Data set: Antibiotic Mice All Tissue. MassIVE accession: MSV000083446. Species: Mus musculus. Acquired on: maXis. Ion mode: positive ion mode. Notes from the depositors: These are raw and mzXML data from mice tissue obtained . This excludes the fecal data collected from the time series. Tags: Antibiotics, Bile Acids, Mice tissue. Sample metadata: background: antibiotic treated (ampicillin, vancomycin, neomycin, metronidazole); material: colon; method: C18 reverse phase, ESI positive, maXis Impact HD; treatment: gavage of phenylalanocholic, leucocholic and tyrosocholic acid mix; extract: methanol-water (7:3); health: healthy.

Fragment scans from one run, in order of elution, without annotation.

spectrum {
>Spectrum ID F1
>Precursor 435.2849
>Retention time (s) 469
│ mz │ Relative intensity │
│ 112.9999 │ 100 │
│ 169.0241 │ 34 │
│ 109.1031 │ 16 │
│ 147.9830 │ 6 │
│ 81.0731 │ 5 │
│ 95.0825 │ 5 │
│ 162.1429 │ 4 │
│ 159.1255 │ 4 │
}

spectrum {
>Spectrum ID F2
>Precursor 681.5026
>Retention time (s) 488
│ mz │ Relative intensity │
│ 353.2645 │ 100 │
│ 351.2276 │ 33 │
│ 184.0722 │ 22 │
│ 354.2684 │ 19 │
│ 352.2321 │ 7 │
│ 355.2727 │ 2 │
│ 349.2664 │ 2 │
│ 185.0764 │ 1 │
}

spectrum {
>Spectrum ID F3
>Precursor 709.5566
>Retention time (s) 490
│ mz │ Relative intensity │
│ 353.2646 │ 100 │
│ 379.2798 │ 81 │
│ 354.2693 │ 21 │
│ 184.0732 │ 20 │
│ 380.2850 │ 17 │
│ 185.0743 │ 5 │
│ 186.0789 │ 3 │
│ 381.2903 │ 2 │
│ 377.2575 │ 2 │
│ 187.0822 │ 2 │
│ 351.2218 │ 2 │
│ 378.3366 │ 2 │
│ 352.2342 │ 1 │
│ 355.2632 │ 1 │
│ 378.2007 │ 1 │
}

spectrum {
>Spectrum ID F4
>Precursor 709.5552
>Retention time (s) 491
│ mz │ Relative intensity │
│ 353.2648 │ 100 │
│ 379.2803 │ 77 │
│ 354.2678 │ 24 │
│ 380.2837 │ 20 │
│ 184.0724 │ 9 │
│ 381.2859 │ 3 │
│ 185.0761 │ 3 │
│ 355.2696 │ 3 │
│ 351.2308 │ 2 │
│ 186.0793 │ 1 │
}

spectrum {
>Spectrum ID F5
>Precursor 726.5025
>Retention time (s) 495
│ mz │ Relative intensity │
│ 184.0732 │ 100 │
│ 146.9828 │ 65 │
│ 542.4867 │ 13 │
│ 726.4962 │ 13 │
│ 543.4374 │ 11 │
│ 667.4382 │ 9 │
│ 185.0768 │ 8 │
│ 666.4835 │ 8 │
│ 521.4503 │ 7 │
│ 86.0967 │ 7 │
│ 379.2871 │ 6 │
│ 95.0884 │ 5 │
│ 522.4548 │ 5 │
│ 184.0284 │ 4 │
│ 544.4562 │ 4 │
│ 544.4930 │ 4 │
│ 163.1473 │ 3 │
│ 385.2736 │ 3 │
}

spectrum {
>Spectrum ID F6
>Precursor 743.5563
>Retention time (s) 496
│ mz │ Relative intensity │
│ 184.0722 │ 100 │
│ 385.2678 │ 66 │
│ 743.5537 │ 64 │
│ 386.2708 │ 20 │
│ 146.9808 │ 15 │
│ 185.0805 │ 14 │
│ 599.5095 │ 12 │
│ 163.1105 │ 12 │
│ 405.2664 │ 11 │
│ 306.2836 │ 10 │
│ 184.0356 │ 7 │
│ 741.5290 │ 7 │
│ 361.2766 │ 7 │
│ 727.5085 │ 7 │
│ 201.1591 │ 7 │
│ 314.2661 │ 6 │
│ 581.4821 │ 6 │
│ 166.0860 │ 6 │
}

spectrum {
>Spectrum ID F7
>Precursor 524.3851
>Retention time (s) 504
│ mz │ Relative intensity │
│ 184.0717 │ 100 │
│ 104.1054 │ 15 │
│ 341.2958 │ 11 │
│ 185.0750 │ 8 │
│ 88.0344 │ 4 │
│ 109.1078 │ 4 │
│ 155.0061 │ 3 │
│ 186.9662 │ 3 │
│ 201.0556 │ 3 │
│ 351.3139 │ 3 │
│ 225.0895 │ 3 │
}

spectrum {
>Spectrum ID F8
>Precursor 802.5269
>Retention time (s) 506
│ mz │ Relative intensity │
│ 184.0772 │ 100 │
│ 86.1013 │ 16 │
│ 619.4993 │ 11 │
│ 743.4901 │ 9 │
│ 266.9969 │ 7 │
│ 285.0220 │ 6 │
│ 620.4910 │ 5 │
│ 186.0707 │ 5 │
│ 624.6286 │ 5 │
│ 185.0530 │ 5 │
│ 268.0051 │ 5 │
│ 124.9742 │ 4 │
│ 312.2765 │ 4 │
│ 176.0249 │ 4 │
│ 104.1123 │ 4 │
│ 489.2495 │ 4 │
│ 619.4054 │ 4 │
│ 547.2672 │ 4 │
}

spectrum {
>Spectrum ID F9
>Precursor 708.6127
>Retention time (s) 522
│ mz │ Relative intensity │
│ 365.2911 │ 100 │
│ 184.0651 │ 40 │
│ 366.2929 │ 25 │
│ 185.0678 │ 6 │
│ 363.2737 │ 5 │
│ 367.2964 │ 3 │
│ 365.1657 │ 3 │
│ 366.2209 │ 3 │
│ 184.0039 │ 2 │
│ 186.0669 │ 2 │
│ 364.2858 │ 1 │
│ 377.2309 │ 1 │
}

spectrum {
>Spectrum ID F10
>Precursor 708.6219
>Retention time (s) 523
│ mz │ Relative intensity │
│ 365.3037 │ 100 │
│ 184.0736 │ 54 │
│ 366.3080 │ 22 │
│ 185.0770 │ 8 │
│ 363.2906 │ 7 │
│ 364.2885 │ 4 │
│ 186.0821 │ 4 │
│ 367.2899 │ 2 │
│ 124.9852 │ 2 │
│ 365.2080 │ 1 │
│ 363.2402 │ 1 │
│ 377.2406 │ 1 │
│ 705.5387 │ 1 │
}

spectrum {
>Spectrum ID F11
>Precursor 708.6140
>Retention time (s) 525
│ mz │ Relative intensity │
│ 184.0734 │ 100 │
│ 365.3026 │ 47 │
│ 185.0773 │ 19 │
│ 366.3018 │ 9 │
│ 186.0780 │ 8 │
│ 363.2926 │ 4 │
│ 124.9970 │ 3 │
│ 184.0342 │ 2 │
│ 264.2694 │ 2 │
│ 705.5366 │ 1 │
│ 367.3176 │ 1 │
│ 104.1108 │ 1 │
│ 87.0989 │ 1 │
│ 381.2998 │ 1 │
│ 101.0427 │ 1 │
│ 305.2326 │ 1 │
│ 507.1402 │ 1 │
│ 109.1002 │ 1 │
}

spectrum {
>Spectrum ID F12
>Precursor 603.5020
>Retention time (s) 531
│ mz │ Relative intensity │
│ 250.1761 │ 100 │
│ 376.3145 │ 14 │
│ 251.1787 │ 13 │
│ 377.3199 │ 10 │
│ 250.1206 │ 5 │
}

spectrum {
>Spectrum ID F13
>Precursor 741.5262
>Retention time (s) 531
│ mz │ Relative intensity │
│ 381.2946 │ 100 │
│ 184.0721 │ 63 │
│ 382.2988 │ 34 │
│ 599.4820 │ 5 │
│ 381.2468 │ 5 │
│ 383.3112 │ 4 │
│ 601.5168 │ 4 │
│ 379.2884 │ 4 │
│ 441.3416 │ 4 │
│ 108.0454 │ 4 │
│ 384.3214 │ 3 │
│ 600.4633 │ 3 │
│ 239.2300 │ 3 │
│ 385.2224 │ 3 │
│ 559.4029 │ 3 │
│ 622.0209 │ 3 │
│ 104.1058 │ 3 │
│ 380.2330 │ 3 │
}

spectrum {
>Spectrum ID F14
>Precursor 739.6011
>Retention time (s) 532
│ mz │ Relative intensity │
│ 381.2937 │ 100 │
│ 184.0721 │ 54 │
│ 382.2977 │ 27 │
│ 146.9808 │ 5 │
│ 383.2950 │ 4 │
│ 313.2762 │ 3 │
│ 184.0425 │ 3 │
│ 601.5046 │ 3 │
│ 599.4946 │ 3 │
│ 382.2469 │ 2 │
│ 575.5021 │ 2 │
│ 247.2332 │ 2 │
│ 98.9834 │ 2 │
│ 135.1224 │ 2 │
│ 325.2669 │ 2 │
│ 379.2748 │ 2 │
│ 257.8027 │ 2 │
│ 105.0702 │ 2 │
}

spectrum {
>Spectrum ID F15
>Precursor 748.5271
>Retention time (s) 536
│ mz │ Relative intensity │
│ 184.0724 │ 100 │
│ 359.2522 │ 23 │
│ 146.9808 │ 19 │
│ 91.0526 │ 13 │
│ 569.4409 │ 11 │
│ 385.2750 │ 10 │
│ 86.0931 │ 10 │
│ 611.5117 │ 9 │
│ 95.0830 │ 8 │
│ 160.1229 │ 7 │
│ 386.2769 │ 7 │
│ 377.2939 │ 6 │
│ 284.2984 │ 6 │
│ 465.2244 │ 6 │
│ 391.2817 │ 6 │
│ 183.1149 │ 6 │
│ 120.9731 │ 6 │
│ 186.0797 │ 5 │
}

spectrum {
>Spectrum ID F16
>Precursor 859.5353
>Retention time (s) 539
│ mz │ Relative intensity │
│ 184.0724 │ 100 │
│ 601.5242 │ 16 │
│ 283.0163 │ 12 │
│ 599.5116 │ 10 │
│ 313.2805 │ 7 │
│ 170.1146 │ 7 │
│ 290.0855 │ 7 │
│ 315.0133 │ 6 │
│ 473.2486 │ 6 │
│ 546.1640 │ 6 │
│ 135.1062 │ 6 │
│ 266.2606 │ 6 │
│ 680.3711 │ 6 │
│ 161.1109 │ 6 │
│ 785.5079 │ 6 │
│ 263.2472 │ 5 │
}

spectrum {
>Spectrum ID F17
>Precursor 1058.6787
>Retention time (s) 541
│ mz │ Relative intensity │
│ 572.5221 │ 100 │
│ 573.5234 │ 23 │
│ 554.5064 │ 15 │
│ 574.5142 │ 12 │
│ 555.4967 │ 8 │
│ 282.2837 │ 6 │
│ 572.4333 │ 6 │
│ 104.1092 │ 4 │
│ 437.3347 │ 4 │
│ 574.4642 │ 4 │
}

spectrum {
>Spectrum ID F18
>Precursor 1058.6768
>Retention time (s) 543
│ mz │ Relative intensity │
│ 572.5225 │ 100 │
│ 573.5270 │ 40 │
│ 554.5142 │ 25 │
│ 555.5099 │ 11 │
│ 574.5294 │ 9 │
│ 536.4985 │ 7 │
│ 573.4592 │ 5 │
│ 556.5187 │ 5 │
│ 272.2590 │ 4 │
│ 896.6286 │ 3 │
│ 282.2865 │ 3 │
│ 572.4128 │ 2 │
│ 734.6171 │ 2 │
│ 726.4803 │ 2 │
│ 85.0228 │ 2 │
│ 344.2883 │ 2 │
│ 283.2816 │ 2 │
│ 558.4357 │ 2 │
}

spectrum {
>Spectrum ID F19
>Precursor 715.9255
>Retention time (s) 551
│ mz │ Relative intensity │
│ 184.0735 │ 100 │
│ 575.5004 │ 39 │
│ 576.5079 │ 37 │
│ 204.0846 │ 21 │
│ 184.0366 │ 10 │
│ 573.4895 │ 9 │
│ 137.0645 │ 6 │
│ 286.8198 │ 6 │
│ 454.2809 │ 6 │
│ 258.9282 │ 6 │
│ 195.1398 │ 6 │
}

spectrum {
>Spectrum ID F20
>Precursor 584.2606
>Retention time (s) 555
│ mz │ Relative intensity │
│ 299.1369 │ 100 │
│ 300.1439 │ 18 │
│ 286.1269 │ 15 │
│ 511.2516 │ 6 │
│ 271.1443 │ 6 │
│ 287.1405 │ 5 │
│ 285.1149 │ 5 │
│ 269.1005 │ 5 │
│ 158.0997 │ 4 │
│ 570.2513 │ 4 │
│ 267.1212 │ 4 │
│ 284.1128 │ 4 │
│ 146.0695 │ 4 │
│ 156.9411 │ 4 │
│ 225.0982 │ 4 │
│ 210.0849 │ 4 │
│ 397.1924 │ 4 │
│ 299.0712 │ 4 │
}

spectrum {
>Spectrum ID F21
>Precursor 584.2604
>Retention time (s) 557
│ mz │ Relative intensity │
│ 299.1364 │ 100 │
│ 286.1300 │ 34 │
│ 300.1408 │ 21 │
│ 271.1090 │ 8 │
│ 287.1268 │ 7 │
│ 227.1106 │ 6 │
│ 584.2658 │ 6 │
│ 241.1354 │ 5 │
│ 269.1023 │ 5 │
│ 299.0891 │ 5 │
│ 279.1106 │ 3 │
│ 285.1181 │ 3 │
│ 284.1204 │ 2 │
│ 213.0988 │ 2 │
│ 222.0903 │ 2 │
│ 569.2391 │ 2 │
│ 210.0949 │ 2 │
│ 369.3536 │ 2 │
}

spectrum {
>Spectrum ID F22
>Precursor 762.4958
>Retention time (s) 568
│ mz │ Relative intensity │
│ 184.0720 │ 100 │
│ 164.0062 │ 14 │
│ 186.0757 │ 11 │
│ 133.1008 │ 10 │
│ 623.4944 │ 10 │
│ 625.4875 │ 9 │
│ 185.0718 │ 9 │
│ 120.9660 │ 6 │
│ 104.1097 │ 5 │
│ 339.2907 │ 5 │
│ 599.5063 │ 5 │
│ 127.0016 │ 5 │
│ 575.4863 │ 5 │
│ 620.4487 │ 5 │
│ 760.4850 │ 5 │
│ 621.5003 │ 4 │
│ 109.0651 │ 4 │
│ 203.1732 │ 4 │
}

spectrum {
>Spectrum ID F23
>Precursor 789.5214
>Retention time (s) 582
│ mz │ Relative intensity │
│ 184.0726 │ 100 │
│ 164.0101 │ 26 │
│ 647.4980 │ 13 │
│ 599.5056 │ 8 │
│ 146.9810 │ 7 │
│ 337.2685 │ 6 │
│ 746.4819 │ 5 │
│ 135.1202 │ 5 │
│ 450.2946 │ 5 │
│ 625.5233 │ 5 │
│ 518.1556 │ 5 │
│ 610.5943 │ 4 │
│ 278.2036 │ 4 │
}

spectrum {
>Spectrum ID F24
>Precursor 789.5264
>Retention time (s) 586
│ mz │ Relative intensity │
│ 184.0734 │ 100 │
│ 647.5031 │ 23 │
│ 164.0112 │ 12 │
│ 625.5142 │ 10 │
│ 185.0726 │ 9 │
│ 745.4861 │ 9 │
│ 207.9694 │ 8 │
│ 361.2672 │ 7 │
│ 164.9177 │ 7 │
│ 133.1007 │ 7 │
│ 120.9682 │ 6 │
│ 652.5330 │ 6 │
│ 337.2407 │ 6 │
│ 548.4732 │ 6 │
│ 339.2850 │ 6 │
}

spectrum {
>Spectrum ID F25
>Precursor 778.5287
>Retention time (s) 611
│ mz │ Relative intensity │
│ 184.0719 │ 100 │
│ 371.1055 │ 17 │
│ 429.0828 │ 12 │
│ 355.0693 │ 12 │
│ 223.0635 │ 12 │
│ 359.0268 │ 10 │
│ 146.9785 │ 9 │
│ 431.0815 │ 8 │
│ 284.9986 │ 6 │
│ 185.0817 │ 6 │
│ 281.0544 │ 5 │
│ 356.0815 │ 5 │
│ 356.0634 │ 5 │
│ 445.1170 │ 5 │
│ 300.0606 │ 5 │
│ 125.0034 │ 5 │
│ 596.4713 │ 5 │
│ 720.4695 │ 5 │
}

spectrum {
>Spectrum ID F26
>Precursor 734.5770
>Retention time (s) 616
│ mz │ Relative intensity │
│ 184.0743 │ 100 │
│ 282.2834 │ 61 │
│ 554.5125 │ 36 │
│ 185.0691 │ 28 │
│ 300.2863 │ 25 │
│ 536.4844 │ 23 │
│ 572.5375 │ 21 │
│ 575.4975 │ 19 │
│ 264.2620 │ 16 │
│ 194.1218 │ 14 │
│ 272.2618 │ 14 │
│ 299.2504 │ 13 │
│ 359.8782 │ 12 │
│ 555.5226 │ 12 │
}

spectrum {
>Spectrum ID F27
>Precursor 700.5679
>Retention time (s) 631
│ mz │ Relative intensity │
│ 264.2649 │ 100 │
│ 184.0738 │ 35 │
│ 265.2683 │ 20 │
│ 520.5043 │ 16 │
│ 282.2766 │ 15 │
│ 252.2615 │ 7 │
│ 149.0466 │ 7 │
│ 643.5273 │ 6 │
│ 502.4864 │ 6 │
│ 503.4915 │ 5 │
│ 104.1057 │ 5 │
│ 521.5007 │ 4 │
│ 300.0647 │ 4 │
│ 260.1492 │ 4 │
│ 282.2439 │ 4 │
}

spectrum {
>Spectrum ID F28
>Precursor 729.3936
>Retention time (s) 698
│ mz │ Relative intensity │
│ 685.4312 │ 100 │
│ 686.4348 │ 52 │
│ 687.4401 │ 27 │
│ 614.4720 │ 18 │
│ 613.4674 │ 15 │
│ 686.3760 │ 12 │
│ 429.0794 │ 5 │
│ 686.3297 │ 5 │
}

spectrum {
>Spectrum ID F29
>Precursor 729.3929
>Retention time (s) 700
│ mz │ Relative intensity │
│ 685.4312 │ 100 │
│ 686.4393 │ 72 │
│ 687.4451 │ 17 │
│ 613.4696 │ 10 │
│ 614.4811 │ 9 │
│ 688.4463 │ 8 │
│ 184.0751 │ 7 │
│ 548.5365 │ 4 │
│ 664.4162 │ 4 │
│ 726.4478 │ 4 │
}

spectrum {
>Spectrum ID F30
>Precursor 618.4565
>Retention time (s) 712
│ mz │ Relative intensity │
│ 560.4992 │ 100 │
│ 561.4987 │ 38 │
│ 562.5037 │ 12 │
│ 615.5764 │ 5 │
│ 540.0015 │ 4 │
│ 292.9266 │ 4 │
│ 322.2659 │ 3 │
│ 413.9737 │ 3 │
}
